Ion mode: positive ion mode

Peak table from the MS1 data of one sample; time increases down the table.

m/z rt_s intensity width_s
365.165 296 4.1e1 2
561.135 297 3.6e1 4
1045.163 297 1.3e2 4
703.118 297 9.4e1 3
383.095 297 6.8e1 5
207.417 297 5.8e1 3
251.184 297 4.9e1 6
355.064 297 4.6e1 3
698.166 298 1.4e2 4
379.040 298 1.3e2 5
363.061 298 1.1e2 4
396.999 298 9.3e1 6
529.012 298 8.5e1 2
649.105 298 8.1e1 4
209.070 298 7.4e1 5
326.056 298 4.8e1 8
1128.037 298 4.5e1 2
386.139 298 4.1e1 3
128.952 301 7.8e1 16
182.975 303 3.6e1 11
647.107 304 9.0e1 6
182.190 305 9.8e1 4
559.186 306 5.5e1 5
335.051 307 5.5e1 6
612.097 307 3.8e1 3
207.141 307 3.4e1 3
111.981 309 4.1e1 27
534.011 311 3.4e1 4
518.014 312 1.2e2 3
204.087 312 5.2e1 3
384.138 312 1.2e2 5
188.108 312 8.3e1 6
238.091 312 7.1e1 5
520.009 312 7.0e1 4
124.111 312 6.2e1 4
400.132 313 5.5e1 6
408.096 313 5.4e1 5
154.988 315 4.9e1 39
807.227 316 3.7e1 7
472.145 316 3.6e1 4
186.957 317 8.9e1 24
112.966 317 3.9e1 13
747.292 318 4.2e1 6
237.107 320 3.9e1 4
823.298 320 3.5e1 4
840.301 321 3.6e1 5
182.976 321 4.1e1 4
502.157 323 6.6e1 3
465.082 324 1.4e2 6
692.076 324 5.0e1 5
1202.339 325 1.3e2 5
207.063 325 9.5e1 6
624.200 325 7.6e1 5
631.124 325 4.4e1 6
186.958 325 7.6e1 3
624.209 325 5.8e1 6
1203.359 326 6.6e1 5
182.980 326 3.5e1 5
466.092 326 3.5e1 5
112.968 328 4.7e1 7
610.188 330 7.9e1 6
111.981 334 3.8e1 7
112.964 334 4.1e1 6
154.990 337 4.5e1 8
102.013 338 5.5e1 47
202.126 341 7.9e1 6
111.981 341 3.6e1 6
665.256 342 7.0e1 7
777.311 343 3.7e1 3
624.209 343 3.5e1 6
592.162 343 1.3e2 7
646.078 343 6.1e1 3
617.124 343 5.0e1 4
615.148 343 4.3e1 8
207.064 344 1.1e2 7
603.260 344 5.8e1 7
647.093 344 5.7e1 7
809.301 344 5.6e1 3
154.988 344 5.2e1 18
351.103 345 7.4e1 5
646.068 346 5.6e1 4
111.979 350 4.3e1 3
875.242 353 3.9e1 5
453.065 353 3.8e1 6
202.124 354 1.2e2 7
138.127 354 9.5e1 6
452.078 354 7.9e1 3
422.116 354 7.5e1 7
434.066 354 4.7e1 3
399.166 354 4.7e1 6
414.150 354 1.0e2 7
575.162 354 5.4e1 12
252.106 355 1.0e2 5
218.102 355 7.7e1 6
502.066 355 4.0e1 3
531.030 355 5.5e1 7
635.247 357 4.8e1 8
369.113 358 8.9e1 4
111.983 358 4.1e1 10
182.975 360 4.2e1 5
